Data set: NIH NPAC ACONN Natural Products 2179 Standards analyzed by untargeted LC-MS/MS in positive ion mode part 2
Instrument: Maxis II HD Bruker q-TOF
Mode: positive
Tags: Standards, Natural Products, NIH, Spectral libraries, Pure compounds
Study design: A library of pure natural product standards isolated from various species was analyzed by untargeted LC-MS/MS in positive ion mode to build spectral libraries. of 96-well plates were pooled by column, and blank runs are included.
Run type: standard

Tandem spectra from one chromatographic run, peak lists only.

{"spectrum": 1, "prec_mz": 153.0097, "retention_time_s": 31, "peaks": [[78.996, 21], [79.020, 5], [97.007, 100], [101.013, 23], [104.994, 17], [106.971, 4], [109.011, 4], [110.000, 4], [110.019, 12], [118.016, 16], [122.967, 7], [123.007, 19], [123.977, 4], [139.000, 10], [140.982, 15], [141.016, 18], [141.986, 11], [142.996, 4]]}

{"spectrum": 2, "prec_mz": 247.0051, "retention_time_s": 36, "peaks": [[90.904, 5], [108.914, 14], [117.014, 6], [125.002, 21], [125.971, 12], [140.994, 18], [141.016, 7], [143.012, 77], [143.983, 51], [153.893, 16], [159.006, 100], [168.918, 9], [168.992, 27], [171.901, 20], [171.976, 9], [186.927, 45], [187.001, 92], [189.911, 7]]}

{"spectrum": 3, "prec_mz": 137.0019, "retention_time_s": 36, "peaks": [[70.955, 3], [77.987, 36], [78.985, 3], [82.980, 3], [86.003, 30], [86.863, 3], [86.993, 63], [87.022, 8], [95.008, 100], [95.998, 91], [97.004, 11], [100.002, 2], [104.014, 51], [108.009, 3], [108.989, 2], [109.991, 4], [116.006, 24], [125.010, 5]]}

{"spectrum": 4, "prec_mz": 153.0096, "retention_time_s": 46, "peaks": [[78.996, 23], [79.022, 12], [88.990, 15], [90.980, 12], [97.007, 100], [101.012, 20], [104.958, 12], [104.995, 30], [108.990, 10], [109.013, 14], [110.017, 7], [115.016, 5], [116.989, 6], [118.016, 14], [123.008, 40], [138.999, 12], [140.978, 28], [141.015, 25]]}

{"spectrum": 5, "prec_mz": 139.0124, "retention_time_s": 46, "peaks": [[78.997, 37], [79.022, 11], [88.989, 12], [90.980, 10], [94.977, 4], [97.008, 100], [97.993, 4], [99.001, 4], [101.996, 10], [104.959, 11], [107.943, 4], [113.970, 5], [115.023, 11], [118.018, 8], [122.968, 10], [123.977, 5], [124.968, 5], [126.998, 5]]}

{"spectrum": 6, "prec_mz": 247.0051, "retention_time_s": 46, "peaks": [[90.903, 9], [125.001, 17], [126.920, 9], [140.996, 10], [143.011, 35], [143.985, 24], [153.896, 5], [155.891, 4], [159.007, 100], [168.917, 12], [168.992, 35], [171.904, 21], [186.927, 22], [187.001, 68], [187.033, 3], [188.001, 4], [189.916, 8], [204.941, 4]]}

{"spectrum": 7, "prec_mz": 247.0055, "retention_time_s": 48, "peaks": [[90.901, 21], [108.914, 10], [123.006, 7], [125.001, 21], [125.973, 11], [127.982, 7], [140.997, 19], [143.008, 55], [143.982, 37], [153.894, 25], [159.006, 100], [168.919, 28], [168.990, 28], [171.905, 48], [186.926, 46], [187.001, 92], [189.911, 8], [204.940, 7]]}

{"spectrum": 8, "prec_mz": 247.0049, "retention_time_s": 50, "peaks": [[90.904, 13], [93.984, 5], [97.009, 5], [125.002, 24], [126.995, 9], [140.996, 14], [143.011, 61], [143.982, 29], [153.893, 19], [157.013, 4], [159.007, 100], [168.918, 4], [168.991, 34], [171.905, 36], [171.975, 3], [186.929, 29], [187.002, 46], [189.915, 5]]}

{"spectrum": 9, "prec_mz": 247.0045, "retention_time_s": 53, "peaks": [[90.902, 16], [125.000, 34], [126.923, 10], [140.996, 38], [143.011, 63], [143.981, 40], [153.896, 20], [155.898, 4], [157.013, 5], [159.007, 100], [161.001, 5], [168.917, 21], [168.993, 25], [171.903, 20], [185.006, 7], [186.928, 72], [187.002, 67], [189.914, 5]]}

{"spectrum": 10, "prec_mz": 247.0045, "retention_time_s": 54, "peaks": [[90.904, 20], [108.913, 12], [125.001, 22], [125.971, 9], [140.996, 6], [143.013, 40], [143.982, 38], [153.894, 25], [159.006, 100], [160.012, 6], [166.999, 6], [168.916, 18], [168.991, 33], [171.904, 31], [186.928, 46], [187.000, 39], [189.915, 12], [204.942, 7]]}

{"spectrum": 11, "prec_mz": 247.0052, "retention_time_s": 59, "peaks": [[90.904, 5], [93.986, 5], [125.003, 20], [140.996, 31], [142.983, 6], [143.012, 31], [143.982, 35], [144.939, 5], [153.893, 16], [159.006, 100], [161.990, 7], [168.919, 23], [168.991, 45], [170.897, 6], [171.902, 15], [186.929, 61], [187.001, 38], [189.917, 13]]}

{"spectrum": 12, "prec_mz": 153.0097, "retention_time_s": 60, "peaks": [[74.930, 13], [78.995, 53], [79.021, 5], [90.980, 13], [97.007, 100], [101.014, 24], [104.956, 5], [104.994, 12], [109.010, 30], [110.019, 22], [118.017, 14], [122.969, 5], [123.007, 47], [132.013, 8], [138.999, 11], [140.979, 33], [141.016, 45], [150.964, 10]]}

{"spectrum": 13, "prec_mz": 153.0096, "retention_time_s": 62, "peaks": [[78.997, 33], [79.021, 5], [88.993, 11], [90.979, 8], [97.007, 100], [104.959, 7], [104.993, 12], [109.010, 10], [110.019, 12], [118.014, 18], [122.970, 9], [123.008, 23], [124.986, 8], [139.001, 10], [140.978, 17], [141.015, 38], [141.988, 9], [142.995, 5]]}

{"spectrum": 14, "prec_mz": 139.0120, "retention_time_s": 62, "peaks": [[72.989, 2], [78.996, 32], [82.009, 2], [86.991, 3], [88.990, 18], [95.011, 3], [97.007, 100], [98.012, 4], [99.000, 6], [100.998, 2], [104.993, 3], [108.990, 4], [118.018, 12], [120.023, 4], [122.969, 11], [123.963, 4], [123.987, 3]]}

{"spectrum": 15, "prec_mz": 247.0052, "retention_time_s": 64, "peaks": [[79.021, 6], [90.905, 8], [125.001, 22], [125.973, 10], [140.994, 26], [143.011, 61], [143.983, 41], [152.884, 6], [153.892, 20], [159.007, 100], [160.008, 7], [168.919, 36], [168.991, 46], [171.904, 50], [186.927, 40], [187.001, 74], [189.914, 17], [204.943, 7]]}

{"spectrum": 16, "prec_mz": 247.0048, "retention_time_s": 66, "peaks": [[90.901, 9], [97.005, 10], [108.912, 7], [109.976, 10], [125.002, 13], [140.995, 15], [143.012, 74], [143.983, 46], [153.894, 23], [159.006, 100], [160.011, 7], [168.918, 25], [168.992, 24], [171.905, 27], [186.928, 50], [187.001, 55], [189.912, 7], [204.933, 11]]}

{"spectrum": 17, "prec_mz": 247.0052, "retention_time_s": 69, "peaks": [[90.903, 9], [108.918, 10], [125.001, 27], [125.971, 13], [140.998, 21], [143.011, 58], [143.984, 43], [153.894, 19], [159.007, 100], [161.010, 5], [168.916, 16], [168.993, 45], [171.904, 39], [171.978, 9], [186.928, 70], [187.001, 89], [189.902, 9], [204.940, 7]]}

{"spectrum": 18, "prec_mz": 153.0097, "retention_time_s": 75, "peaks": [[78.996, 42], [90.977, 7], [97.007, 100], [101.013, 13], [104.956, 5], [104.995, 16], [106.975, 6], [108.989, 8], [109.011, 10], [110.019, 34], [118.018, 6], [122.970, 19], [123.008, 30], [139.004, 11], [140.979, 37], [141.015, 23], [141.987, 9], [150.968, 5]]}

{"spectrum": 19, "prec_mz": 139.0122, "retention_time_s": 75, "peaks": [[78.996, 38], [80.997, 5], [88.017, 7], [88.996, 6], [92.992, 4], [97.006, 100], [97.975, 5], [97.995, 4], [105.968, 11], [108.989, 23], [109.009, 4], [109.977, 4], [112.079, 5], [120.018, 4], [120.989, 8], [122.965, 26], [123.979, 5], [127.972, 4]]}

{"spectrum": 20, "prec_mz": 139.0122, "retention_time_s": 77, "peaks": [[77.994, 4], [78.995, 42], [79.018, 5], [87.010, 4], [90.975, 4], [95.010, 6], [97.007, 100], [97.998, 4], [99.016, 4], [100.994, 9], [104.959, 5], [107.004, 3], [115.016, 6], [120.023, 5], [120.954, 4], [122.970, 15], [123.981, 6], [128.001, 4]]}

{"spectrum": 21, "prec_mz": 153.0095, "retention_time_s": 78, "peaks": [[78.996, 48], [79.021, 9], [97.007, 100], [101.013, 13], [105.000, 8], [115.017, 8], [118.018, 9], [122.943, 10], [122.967, 8], [123.009, 25], [125.954, 8], [127.001, 5], [132.014, 12], [138.998, 5], [140.978, 32], [141.014, 19], [141.986, 20], [150.963, 6]]}

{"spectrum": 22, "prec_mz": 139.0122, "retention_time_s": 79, "peaks": [[76.961, 7], [78.015, 5], [78.996, 20], [79.019, 6], [88.000, 5], [88.993, 5], [96.004, 10], [97.007, 100], [97.993, 5], [100.005, 6], [100.996, 6], [104.956, 5], [106.956, 5], [108.931, 5], [109.011, 6], [111.000, 5], [122.969, 6], [123.981, 8]]}

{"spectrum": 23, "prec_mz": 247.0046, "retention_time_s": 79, "peaks": [[78.993, 6], [90.904, 22], [97.008, 5], [125.001, 16], [140.996, 24], [143.012, 56], [143.982, 29], [153.893, 23], [157.009, 5], [159.006, 100], [161.993, 10], [166.994, 6], [168.915, 15], [168.991, 35], [171.905, 48], [186.927, 60], [187.000, 53], [189.918, 15]]}

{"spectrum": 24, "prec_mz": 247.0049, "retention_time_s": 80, "peaks": [[90.905, 14], [97.008, 7], [125.002, 9], [125.973, 5], [127.990, 10], [140.996, 24], [143.012, 48], [143.979, 22], [153.894, 18], [159.006, 100], [168.917, 19], [168.991, 29], [171.903, 25], [171.979, 8], [186.928, 50], [186.999, 60], [189.913, 14], [204.941, 6]]}

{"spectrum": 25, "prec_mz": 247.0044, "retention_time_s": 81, "peaks": [[90.901, 10], [108.915, 22], [125.000, 16], [126.923, 9], [127.998, 6], [140.997, 17], [143.011, 63], [143.983, 39], [153.894, 20], [159.006, 100], [168.915, 30], [168.991, 44], [171.903, 35], [171.976, 7], [186.929, 49], [187.001, 74], [189.915, 35], [204.947, 7]]}

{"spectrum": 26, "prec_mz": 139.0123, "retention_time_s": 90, "peaks": [[76.963, 7], [78.994, 34], [79.020, 19], [81.025, 4], [88.007, 7], [88.992, 20], [90.980, 5], [92.958, 3], [97.008, 100], [101.000, 10], [106.007, 7], [106.977, 4], [106.998, 4], [108.991, 8], [117.014, 4], [118.017, 10], [122.969, 22], [125.954, 6]]}

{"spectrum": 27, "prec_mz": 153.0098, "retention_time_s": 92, "peaks": [[78.997, 48], [79.023, 7], [88.929, 5], [90.945, 5], [90.979, 7], [92.009, 12], [97.007, 100], [101.010, 15], [104.995, 22], [106.973, 5], [108.990, 16], [110.018, 9], [123.006, 33], [127.974, 7], [140.981, 17], [141.017, 16], [141.985, 5], [143.001, 7]]}

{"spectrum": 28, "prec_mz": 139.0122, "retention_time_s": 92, "peaks": [[72.996, 6], [78.996, 67], [86.997, 7], [87.988, 7], [97.007, 100], [99.003, 11], [102.996, 10], [104.957, 11], [104.991, 6], [107.995, 9], [109.012, 7], [118.015, 37], [120.957, 7], [120.995, 11], [121.029, 8], [122.968, 7], [126.981, 8], [133.982, 8]]}

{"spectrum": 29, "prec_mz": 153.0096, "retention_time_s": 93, "peaks": [[78.997, 48], [88.988, 7], [97.007, 100], [100.007, 11], [101.012, 44], [104.996, 21], [108.989, 8], [110.019, 37], [115.019, 7], [118.017, 20], [121.996, 7], [123.008, 23], [127.001, 7], [138.947, 6], [139.004, 8], [140.980, 19], [141.015, 20], [143.949, 6]]}

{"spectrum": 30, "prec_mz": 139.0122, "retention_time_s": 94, "peaks": [[78.994, 18], [79.018, 2], [86.990, 5], [88.963, 2], [88.993, 3], [91.925, 3], [97.007, 100], [97.996, 3], [102.014, 3], [104.935, 2], [104.960, 7], [108.989, 8], [109.012, 7], [118.017, 3], [120.991, 4], [122.970, 14], [125.958, 2]]}

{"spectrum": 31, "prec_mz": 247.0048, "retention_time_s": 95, "peaks": [[79.021, 6], [90.903, 10], [97.008, 8], [125.001, 13], [125.976, 5], [127.990, 6], [140.995, 12], [143.011, 35], [143.982, 30], [153.895, 43], [159.006, 100], [168.917, 30], [168.988, 10], [171.904, 38], [186.927, 55], [187.001, 50], [189.914, 13], [204.936, 8]]}

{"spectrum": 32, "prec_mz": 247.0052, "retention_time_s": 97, "peaks": [[87.906, 8], [90.902, 11], [90.977, 9], [97.008, 10], [108.913, 7], [125.002, 20], [140.997, 14], [143.011, 51], [143.982, 22], [153.894, 12], [159.006, 100], [168.916, 43], [168.991, 42], [171.903, 45], [185.001, 6], [186.928, 86], [187.002, 80], [189.913, 25]]}

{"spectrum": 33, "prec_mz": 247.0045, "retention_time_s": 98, "peaks": [[90.902, 11], [108.915, 9], [125.003, 25], [125.973, 8], [140.994, 12], [143.011, 59], [143.982, 24], [153.896, 22], [159.006, 100], [161.995, 15], [168.919, 37], [168.991, 41], [171.904, 64], [171.977, 8], [185.006, 12], [186.928, 76], [187.002, 53], [189.918, 11]]}

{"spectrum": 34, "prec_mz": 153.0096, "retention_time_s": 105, "peaks": [[78.994, 29], [79.020, 15], [90.980, 9], [97.007, 100], [101.012, 14], [104.995, 24], [108.991, 12], [109.011, 13], [110.018, 28], [118.016, 11], [122.967, 7], [123.008, 22], [135.090, 15], [136.100, 11], [139.003, 6], [140.978, 30], [141.018, 19], [141.987, 15]]}

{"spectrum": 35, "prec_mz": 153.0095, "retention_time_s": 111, "peaks": [[78.996, 64], [90.980, 8], [97.007, 100], [101.013, 31], [104.993, 8], [108.992, 7], [109.010, 10], [110.019, 21], [118.016, 14], [120.991, 10], [123.007, 15], [124.983, 7], [132.013, 11], [139.003, 17], [140.979, 47], [141.016, 34], [141.990, 10], [142.009, 10]]}

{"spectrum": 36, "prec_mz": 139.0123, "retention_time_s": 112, "peaks": [[78.996, 64], [79.017, 14], [88.996, 11], [90.975, 5], [95.007, 15], [95.999, 19], [97.008, 100], [97.965, 8], [97.990, 6], [99.003, 12], [104.954, 8], [108.993, 6], [109.010, 13], [115.020, 7], [118.017, 5], [122.950, 5], [125.029, 5], [134.962, 6]]}

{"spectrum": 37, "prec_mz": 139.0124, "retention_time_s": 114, "peaks": [[78.997, 35], [79.018, 9], [86.988, 4], [88.996, 5], [95.011, 16], [97.008, 100], [98.002, 9], [98.015, 8], [106.011, 7], [108.989, 6], [109.010, 5], [109.991, 5], [110.011, 6], [115.019, 8], [118.013, 5], [120.988, 6], [122.967, 21], [123.976, 5]]}

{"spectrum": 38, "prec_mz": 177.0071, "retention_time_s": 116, "peaks": [[76.999, 7], [77.989, 5], [86.003, 36], [86.993, 11], [87.997, 12], [95.009, 100], [96.006, 28], [99.987, 4], [104.014, 36], [105.013, 6], [106.009, 4], [116.005, 18], [117.003, 12], [118.000, 10], [125.011, 10], [126.005, 7], [146.007, 7], [147.006, 6]]}

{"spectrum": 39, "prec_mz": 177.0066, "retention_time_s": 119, "peaks": [[76.998, 7], [86.003, 23], [86.995, 9], [87.995, 4], [95.009, 100], [96.006, 33], [97.003, 5], [104.013, 34], [105.013, 8], [108.997, 3], [116.006, 18], [117.004, 8], [117.999, 6], [125.011, 8], [126.008, 9], [146.006, 3], [147.004, 10], [159.009, 4]]}

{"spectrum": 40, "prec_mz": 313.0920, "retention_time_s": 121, "peaks": [[79.021, 8], [98.976, 17], [105.045, 4], [107.049, 100], [108.052, 9], [115.006, 8], [116.987, 4], [134.979, 11], [134.998, 8], [143.001, 4], [151.027, 4], [153.004, 5], [158.998, 10], [177.008, 5], [193.017, 6], [219.020, 6], [237.030, 9], [279.040, 5]]}

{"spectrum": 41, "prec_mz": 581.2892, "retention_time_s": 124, "peaks": [[141.017, 2], [165.101, 2], [180.102, 1], [181.012, 2], [210.071, 2], [274.163, 2], [287.057, 13], [288.061, 2], [295.179, 2], [309.108, 2], [323.170, 2], [395.189, 5], [480.273, 2], [482.270, 2], [537.304, 2], [562.296, 2], [563.290, 2], [581.293, 100]]}

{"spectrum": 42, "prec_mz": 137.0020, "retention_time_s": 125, "peaks": [[76.999, 4], [77.987, 28], [86.004, 31], [86.992, 72], [87.928, 11], [87.997, 4], [90.937, 6], [95.009, 100], [95.998, 69], [96.998, 4], [104.014, 42], [105.012, 8], [109.008, 4], [116.006, 23], [116.911, 4], [118.971, 4], [125.011, 13], [134.016, 4]]}

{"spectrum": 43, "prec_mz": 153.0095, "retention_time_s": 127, "peaks": [[78.997, 46], [79.022, 9], [90.982, 32], [97.008, 100], [101.013, 28], [104.952, 7], [104.996, 19], [108.988, 8], [118.017, 17], [122.959, 6], [122.987, 6], [123.007, 20], [123.974, 7], [127.006, 6], [140.003, 6], [140.979, 34], [141.016, 34], [141.992, 19]]}

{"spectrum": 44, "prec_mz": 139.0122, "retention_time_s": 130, "peaks": [[78.996, 39], [79.020, 15], [86.996, 10], [87.030, 6], [88.963, 5], [88.998, 10], [90.982, 5], [97.007, 100], [98.010, 5], [99.006, 9], [101.017, 8], [104.960, 7], [105.011, 5], [109.011, 11], [117.021, 7], [118.018, 12], [122.967, 14], [124.983, 8]]}

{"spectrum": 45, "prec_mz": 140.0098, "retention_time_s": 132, "peaks": [[78.994, 67], [79.021, 44], [80.976, 46], [81.011, 31], [96.973, 45], [96.998, 52], [98.999, 100], [101.992, 39], [109.977, 37], [113.058, 69], [118.993, 38], [124.966, 45], [125.966, 37], [126.998, 32], [128.995, 47]]}

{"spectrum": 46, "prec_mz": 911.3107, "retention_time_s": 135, "peaks": [[107.048, 27], [108.052, 2], [177.034, 3], [199.058, 52], [200.063, 4], [219.044, 7], [257.060, 4], [303.067, 4], [317.084, 3], [361.115, 3], [363.087, 5], [377.103, 3], [467.155, 100], [468.159, 17]]}

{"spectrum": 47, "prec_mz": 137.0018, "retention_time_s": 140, "peaks": [[77.987, 20], [79.021, 6], [82.967, 4], [86.003, 25], [86.993, 62], [95.009, 84], [95.969, 5], [95.999, 100], [96.996, 8], [99.005, 6], [102.952, 7], [104.014, 79], [105.015, 4], [106.879, 4], [107.000, 4], [108.012, 4], [116.006, 12], [125.008, 7]]}

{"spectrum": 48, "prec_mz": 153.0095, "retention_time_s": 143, "peaks": [[78.996, 29], [79.017, 6], [88.985, 6], [97.009, 100], [101.014, 30], [104.961, 5], [104.995, 8], [108.993, 7], [110.016, 6], [118.017, 13], [122.969, 8], [123.005, 13], [123.975, 7], [139.005, 8], [140.980, 48], [141.016, 29], [141.988, 21], [150.965, 8]]}

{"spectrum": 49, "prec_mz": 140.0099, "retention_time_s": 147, "peaks": [[78.949, 9], [78.995, 48], [80.929, 10], [88.994, 8], [92.978, 8], [97.008, 100], [98.015, 24], [98.977, 20], [99.003, 79], [102.992, 12], [106.958, 8], [108.968, 15], [110.007, 10], [117.001, 29], [122.968, 8], [124.965, 24], [124.999, 30], [125.971, 6]]}

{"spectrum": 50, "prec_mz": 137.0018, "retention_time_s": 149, "peaks": [[76.997, 6], [77.987, 32], [78.088, 6], [80.012, 5], [85.946, 5], [86.003, 49], [86.993, 87], [87.994, 8], [91.984, 5], [95.009, 99], [95.998, 100], [97.003, 16], [100.979, 5], [101.997, 5], [102.955, 5], [104.013, 73], [116.006, 33], [125.012, 28]]}

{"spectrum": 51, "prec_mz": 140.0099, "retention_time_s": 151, "peaks": [[76.031, 15], [78.996, 16], [88.996, 14], [90.986, 13], [97.006, 100], [99.002, 71], [101.991, 9], [109.012, 24], [115.009, 12], [117.016, 56], [118.016, 13], [122.982, 14], [124.965, 66], [125.937, 11], [125.967, 12]]}

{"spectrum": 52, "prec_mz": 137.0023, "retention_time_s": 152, "peaks": [[76.994, 17], [77.986, 36], [78.981, 6], [79.022, 8], [82.087, 10], [86.004, 34], [86.992, 46], [87.992, 8], [95.008, 100], [95.998, 85], [97.007, 13], [100.988, 7], [102.952, 6], [104.014, 60], [114.900, 6], [116.005, 15], [116.103, 7], [125.010, 7]]}

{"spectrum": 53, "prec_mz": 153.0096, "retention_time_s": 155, "peaks": [[78.998, 16], [79.016, 6], [88.992, 19], [90.972, 5], [92.012, 6], [97.008, 100], [101.013, 22], [104.995, 18], [108.989, 9], [109.012, 12], [110.019, 10], [122.968, 8], [123.009, 7], [140.010, 6], [140.980, 31], [141.016, 21], [141.991, 11], [142.993, 9]]}

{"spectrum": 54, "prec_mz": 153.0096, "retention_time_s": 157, "peaks": [[74.929, 6], [78.996, 22], [79.022, 11], [90.981, 7], [97.007, 100], [101.016, 14], [104.994, 10], [106.974, 5], [108.990, 11], [109.012, 14], [110.024, 4], [118.020, 7], [120.022, 5], [123.010, 10], [123.977, 5], [138.997, 5], [140.980, 36], [141.016, 35]]}

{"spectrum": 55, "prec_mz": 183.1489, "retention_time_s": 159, "peaks": [[70.957, 26], [72.078, 32], [72.934, 17], [90.946, 45], [108.959, 18], [114.985, 15], [115.978, 22], [116.908, 24], [122.994, 29], [123.990, 56], [126.974, 18], [132.925, 23], [134.919, 100], [143.992, 15], [144.989, 43], [152.929, 45], [167.954, 19], [168.960, 19]]}

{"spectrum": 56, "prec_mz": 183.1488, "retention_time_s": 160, "peaks": [[70.958, 22], [72.081, 30], [72.935, 19], [90.947, 35], [108.960, 33], [115.979, 21], [116.910, 37], [117.973, 15], [122.994, 13], [123.992, 59], [124.981, 12], [132.922, 13], [134.919, 100], [144.986, 13], [150.951, 15], [152.929, 57], [153.938, 12], [167.948, 11]]}

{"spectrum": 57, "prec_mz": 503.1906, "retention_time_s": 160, "peaks": [[137.059, 26], [159.083, 10], [173.095, 33], [175.077, 13], [177.068, 15], [201.127, 28], [230.087, 15], [237.098, 18], [295.125, 12], [298.133, 67], [303.091, 18], [307.138, 54], [316.144, 100], [321.101, 23], [323.125, 10], [335.116, 16], [353.126, 21], [464.225, 18]]}

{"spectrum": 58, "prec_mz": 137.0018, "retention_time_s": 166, "peaks": [[77.988, 53], [86.003, 23], [86.993, 55], [87.931, 6], [87.994, 10], [95.008, 100], [95.998, 66], [96.993, 4], [98.006, 6], [99.006, 9], [100.982, 5], [102.953, 10], [104.014, 72], [106.999, 10], [116.005, 17], [117.006, 5], [118.947, 7], [125.010, 18]]}

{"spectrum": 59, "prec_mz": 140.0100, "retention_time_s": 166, "peaks": [[76.959, 8], [78.999, 26], [80.991, 9], [88.991, 10], [96.987, 13], [97.007, 45], [97.994, 11], [98.906, 28], [99.003, 100], [108.968, 8], [108.999, 9], [118.995, 12], [122.949, 9], [124.973, 13], [124.999, 21], [125.973, 10], [126.985, 12], [129.969, 10]]}

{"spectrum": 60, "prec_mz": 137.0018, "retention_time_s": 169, "peaks": [[73.968, 3], [76.997, 6], [77.045, 3], [77.989, 12], [78.982, 4], [79.018, 9], [86.003, 40], [86.916, 6], [86.993, 70], [87.927, 7], [89.979, 4], [95.008, 100], [95.998, 90], [97.004, 10], [104.013, 42], [116.005, 23], [117.003, 3], [118.916, 3]]}

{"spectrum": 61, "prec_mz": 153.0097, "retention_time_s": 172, "peaks": [[74.929, 27], [78.995, 45], [88.992, 19], [97.006, 100], [101.014, 23], [104.995, 9], [110.016, 21], [110.990, 8], [115.014, 15], [118.019, 16], [123.009, 43], [124.984, 9], [137.923, 9], [138.998, 30], [140.981, 39], [141.018, 60], [141.989, 30], [143.967, 7]]}

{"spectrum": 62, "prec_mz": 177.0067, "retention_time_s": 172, "peaks": [[76.997, 6], [86.002, 30], [86.995, 14], [87.995, 4], [95.008, 100], [96.007, 25], [97.002, 14], [104.014, 59], [105.012, 12], [106.999, 5], [107.990, 3], [108.991, 7], [116.004, 27], [117.002, 16], [117.999, 7], [125.010, 12], [126.008, 8], [147.005, 7]]}

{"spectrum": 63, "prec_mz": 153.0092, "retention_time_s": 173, "peaks": [[78.996, 44], [79.021, 26], [90.980, 13], [97.009, 100], [101.013, 31], [101.137, 13], [104.964, 16], [104.995, 19], [109.079, 14], [110.018, 70], [115.021, 14], [122.968, 19], [123.006, 69], [138.998, 29], [140.979, 53], [141.014, 18], [141.986, 21], [150.965, 16]]}

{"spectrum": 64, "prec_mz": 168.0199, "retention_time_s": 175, "peaks": [[83.987, 9], [87.021, 7], [92.991, 22], [96.026, 7], [100.001, 95], [101.004, 31], [101.998, 59], [102.971, 10], [102.999, 10], [108.016, 100], [109.007, 61], [110.004, 15], [111.004, 19], [117.023, 10], [120.978, 11], [138.018, 74], [138.991, 8], [151.999, 18]]}

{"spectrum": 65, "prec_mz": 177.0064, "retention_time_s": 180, "peaks": [[76.998, 3], [77.983, 2], [86.003, 29], [86.997, 15], [87.996, 8], [95.009, 100], [96.005, 26], [97.004, 9], [104.014, 52], [105.012, 11], [108.996, 3], [116.005, 14], [117.004, 11], [118.000, 2], [125.011, 9], [126.009, 3], [147.006, 8]]}

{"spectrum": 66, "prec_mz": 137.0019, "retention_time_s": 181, "peaks": [[70.934, 5], [72.937, 4], [77.986, 27], [86.003, 47], [86.992, 99], [87.017, 4], [95.009, 100], [95.997, 83], [97.005, 12], [100.006, 4], [102.960, 12], [103.961, 5], [104.013, 67], [107.001, 7], [109.087, 4], [116.007, 48], [116.994, 6], [125.010, 13]]}

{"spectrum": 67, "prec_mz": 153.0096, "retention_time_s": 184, "peaks": [[74.930, 11], [78.998, 5], [79.021, 10], [90.948, 6], [90.977, 5], [97.007, 100], [108.991, 6], [109.008, 6], [110.021, 20], [118.014, 6], [123.004, 12], [124.983, 10], [125.002, 7], [126.995, 5], [140.979, 12], [141.016, 19], [141.990, 5], [142.992, 16]]}

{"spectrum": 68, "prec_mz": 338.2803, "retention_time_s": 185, "peaks": [[80.050, 3], [97.077, 5], [98.093, 4], [116.070, 9], [119.962, 7], [125.106, 10], [142.087, 12], [154.132, 9], [157.093, 4], [166.133, 8], [179.960, 3], [198.922, 3], [199.971, 5], [217.983, 4], [226.155, 35], [227.161, 4], [254.221, 3], [338.282, 100]]}

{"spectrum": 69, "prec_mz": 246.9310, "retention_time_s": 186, "peaks": [[90.902, 25], [97.007, 5], [108.913, 23], [125.004, 11], [140.995, 20], [143.013, 36], [143.983, 15], [153.895, 31], [158.966, 4], [159.008, 74], [168.916, 30], [168.990, 20], [171.905, 81], [171.981, 4], [186.928, 100], [187.001, 58], [189.914, 22], [204.935, 7]]}

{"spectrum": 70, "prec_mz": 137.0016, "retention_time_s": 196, "peaks": [[72.885, 3], [76.995, 5], [77.987, 27], [78.034, 3], [86.003, 42], [86.992, 98], [89.996, 3], [95.008, 100], [95.998, 63], [97.002, 7], [102.952, 4], [104.013, 36], [105.008, 4], [107.001, 5], [108.004, 4], [113.020, 3], [116.006, 25], [125.012, 11]]}

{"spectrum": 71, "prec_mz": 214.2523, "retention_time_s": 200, "peaks": [[77.000, 8], [86.003, 28], [95.009, 100], [95.113, 5], [95.995, 6], [97.015, 3], [104.015, 36], [116.007, 24], [116.964, 3], [118.993, 3], [121.948, 3], [125.010, 34], [146.007, 26], [154.949, 4], [154.978, 4], [155.025, 3], [176.010, 3], [214.255, 56]]}

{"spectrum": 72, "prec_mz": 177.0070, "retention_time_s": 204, "peaks": [[76.998, 5], [86.002, 25], [86.993, 10], [87.996, 3], [95.009, 100], [96.006, 20], [97.002, 8], [104.014, 41], [105.012, 7], [106.010, 2], [108.994, 4], [116.006, 12], [117.003, 10], [117.999, 8], [125.010, 10], [126.008, 3], [147.006, 4]]}

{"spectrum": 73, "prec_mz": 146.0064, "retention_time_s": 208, "peaks": [[72.937, 19], [73.936, 17], [86.004, 42], [86.993, 57], [87.990, 24], [88.968, 23], [88.990, 13], [90.948, 38], [95.009, 100], [95.999, 74], [100.945, 18], [104.014, 91], [105.919, 15], [108.953, 24], [116.910, 22], [123.942, 12], [134.918, 39], [135.928, 13]]}

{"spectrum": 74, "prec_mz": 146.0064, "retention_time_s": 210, "peaks": [[76.993, 39], [86.003, 51], [86.991, 73], [88.966, 25], [90.946, 74], [91.952, 21], [95.010, 100], [96.014, 17], [100.939, 19], [106.981, 17], [108.959, 40], [117.910, 23], [117.970, 30], [118.908, 35], [121.887, 18], [125.981, 23], [134.921, 43], [136.919, 27]]}
